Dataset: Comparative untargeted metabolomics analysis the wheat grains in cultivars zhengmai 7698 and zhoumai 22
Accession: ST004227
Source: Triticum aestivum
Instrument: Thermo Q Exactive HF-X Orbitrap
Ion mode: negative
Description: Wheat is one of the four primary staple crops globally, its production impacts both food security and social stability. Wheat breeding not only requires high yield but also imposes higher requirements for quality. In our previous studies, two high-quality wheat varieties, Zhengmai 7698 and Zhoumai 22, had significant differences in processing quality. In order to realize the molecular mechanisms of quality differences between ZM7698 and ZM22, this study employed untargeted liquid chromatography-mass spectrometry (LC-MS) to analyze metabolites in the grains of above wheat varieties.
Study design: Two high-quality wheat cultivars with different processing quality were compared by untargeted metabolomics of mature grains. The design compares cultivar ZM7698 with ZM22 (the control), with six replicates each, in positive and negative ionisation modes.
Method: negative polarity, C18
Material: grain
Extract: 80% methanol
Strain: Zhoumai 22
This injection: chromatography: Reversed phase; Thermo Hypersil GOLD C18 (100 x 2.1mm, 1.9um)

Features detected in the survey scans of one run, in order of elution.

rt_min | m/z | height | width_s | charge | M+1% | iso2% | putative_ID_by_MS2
10.58 | 417.2237 | 3.3e7 | 6 | 1 | 23 | 3 |
10.58 | 485.2111 | 2.7e7 | 6 | 1 | 23 | 4 |
10.58 | 553.1988 | 2.2e7 | 6 | 1 | 26 | 5 |
10.58 | 585.4869 | 1.9e7 | 5 | 1 | 40 | 8 |
10.58 | 653.4746 | 1.2e7 | 5 | 1 | 46 | 10 |
10.59 | 714.5089 | 5.7e7 | 13 | 1 | 45 | 11 |
10.59 | 621.1862 | 1.2e7 | 8 | 1 | 25 | 7 |
10.60 | 473.2829 | 7.5e7 | 9 | 1 | 30 | 5 |
10.60 | 738.5090 | 5.9e7 | 10 | 1 | 46 | - |
10.60 | 112.9845 | 5.2e7 | 4 | - | - | - |
10.66 | 112.9845 | 5.6e7 | 2 | - | - | - |
10.66 | 180.9724 | 2.4e7 | 108 | - | - | - |
10.67 | 403.3067 | 2.0e7 | 5 | 1 | 25 | 4 |
10.68 | 115.9196 | 3.4e7 | 14 | - | - | - |
10.68 | 130.9432 | 1.9e7 | 9 | - | - | - |
10.75 | 112.9845 | 5.5e7 | 5 | - | - | - |
10.82 | 130.9432 | 1.2e7 | 3 | - | - | - |
10.92 | 403.3583 | 5.7e7 | 6 | 1 | 31 | 4 |
10.92 | 588.8983 | 3.7e7 | 43 | - | - | - |
10.92 | 656.8858 | 2.3e7 | 42 | - | - | - |
10.94 | 248.9605 | 6.1e7 | 82 | - | - | - |
10.94 | 112.9845 | 5.9e7 | 12 | - | - | - |
10.95 | 724.8735 | 1.7e7 | 41 | - | - | - |
11.01 | 316.9480 | 7.5e7 | 59 | 1 | 6 | - |
11.01 | 384.9356 | 5.2e7 | 46 | - | - | - |
11.01 | 452.9231 | 4.5e7 | 44 | - | - | - |
11.01 | 520.9105 | 4.1e7 | 44 | 1 | 10 | - |
11.01 | 425.3066 | 3.0e7 | 5 | 1 | 29 | 5 | C28H41O3-
11.01 | 792.8610 | 1.1e7 | 36 | - | - | - |
11.05 | 347.2957 | 1.0e7 | 5 | 1 | 26 | 3 |
11.09 | 112.9845 | 5.5e7 | 10 | - | - | - |
11.09 | 223.0281 | 1.2e7 | 37 | - | - | - |
11.13 | 740.5155 | 1.7e7 | 23 | - | - | - |
11.16 | 327.2906 | 3.4e7 | 5 | 1 | 21 | 2 |
11.16 | 806.4964 | 1.6e7 | 21 | - | - | - |
11.17 | 738.5091 | 1.4e8 | 23 | 1 | 45 | - |
11.20 | 823.5588 | 1.7e7 | 9 | 1 | 50 | 16 |
11.20 | 373.3112 | 1.7e7 | 5 | 1 | 28 | 4 |
11.23 | 283.2643 | 5.7e7 | 5 | 1 | 20 | 2 |
11.23 | 351.2518 | 3.0e7 | 5 | 1 | 22 | 3 |
